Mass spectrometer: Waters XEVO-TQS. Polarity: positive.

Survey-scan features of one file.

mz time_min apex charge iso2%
162.977 0.90 3.1e6 - -
193.573 0.90 1.7e6 - -
174.307 0.90 1.3e6 - -
161.569 0.93 2.7e6 - -
142.750 0.93 2.3e6 - -
179.171 0.93 2.2e6 - -
163.105 0.93 1.9e6 - -
94.808 0.93 1.5e6 - -
249.004 0.93 1.5e6 - -
161.633 0.97 1.4e6 - -
158.625 1.00 2.0e6 - -
195.237 1.04 3.2e6 - -
143.071 1.04 2.4e6 - -
133.597 1.04 2.2e6 - -
193.829 1.04 2.2e6 - -
173.730 1.04 2.1e6 - -
178.787 1.04 1.9e6 - -
181.411 1.04 1.9e6 - -
112.667 1.07 3.3e6 - -
182.180 1.07 2.8e6 - -
116.699 1.07 2.6e6 - -
157.920 1.07 2.6e6 - -
194.533 1.07 2.4e6 - -
193.765 1.07 2.2e6 - -
280.816 1.07 2.0e6 - -
115.867 1.07 1.8e6 - -
129.181 1.07 1.7e6 - -
178.595 1.10 2.9e6 - -
143.199 1.10 2.7e6 - -
292.530 1.10 2.5e6 - -
85.975 1.10 2.4e6 - -
128.669 1.10 2.3e6 - -
100.697 1.14 2.3e6 - -
116.059 1.14 2.3e6 - -
157.856 1.14 2.1e6 - -
112.603 1.14 1.8e6 - -
218.856 1.14 1.6e6 - -
83.991 1.17 5.2e6 - -
118.875 1.17 2.4e6 - -
223.017 1.17 2.3e6 - -
195.365 1.17 2.2e6 - -
85.207 1.17 2.1e6 - -
117.211 1.21 2.8e6 - -
117.019 1.21 2.8e6 - -
116.955 1.21 2.7e6 - -
116.635 1.21 2.3e6 - -
296.050 1.21 2.2e6 - -
68.629 1.21 2.1e6 - -
115.931 1.21 2.0e6 - -
88.343 1.21 1.8e6 - -
113.307 1.21 1.6e6 - -
142.943 1.24 3.6e6 - -
143.135 1.24 2.8e6 - -
115.995 1.24 2.6e6 - -
142.814 1.24 2.5e6 - -
116.827 1.24 2.4e6 - -
117.275 1.24 2.3e6 - -
219.176 1.24 2.1e6 - -
150.367 1.24 2.1e6 - -
85.847 1.24 2.0e6 - -
224.937 1.24 1.9e6 - -
178.915 1.27 2.9e6 - -
113.243 1.27 2.9e6 - -
150.303 1.27 2.8e6 - -
194.661 1.27 2.6e6 - -
179.043 1.27 2.5e6 - -
116.891 1.27 2.3e6 - -
133.149 1.27 2.1e6 - -
224.361 1.31 4.5e6 - -
181.539 1.31 2.9e6 - -
198.694 1.31 2.4e6 - -
221.033 1.31 2.3e6 - -
218.984 1.31 2.0e6 - -
295.858 1.31 2.0e6 - -
223.657 1.34 5.6e6 - -
126.812 1.34 3.1e6 - -
178.979 1.34 2.8e6 - -
85.911 1.34 2.4e6 - -
223.913 1.38 8.2e6 - -
224.169 1.38 8.1e6 - -
223.977 1.38 8.0e6 - -
223.785 1.38 7.5e6 - -
102.169 1.38 7.0e6 - -
223.593 1.38 7.0e6 - -
101.657 1.38 6.0e6 - -
134.173 1.38 3.8e6 - -
178.403 1.38 3.7e6 - -
223.465 1.38 3.6e6 - -
83.543 1.38 3.3e6 - -
159.073 1.38 2.7e6 - -
168.866 1.38 2.3e6 - -
239.403 1.41 5.1e6 - -
133.853 1.41 4.8e6 - -
223.529 1.41 4.7e6 - -
85.079 1.41 4.2e6 - -
178.467 1.41 3.6e6 - -
126.876 1.41 3.4e6 - -
221.545 1.41 3.0e6 - -
113.627 1.41 2.9e6 - -
158.176 1.41 2.9e6 - -
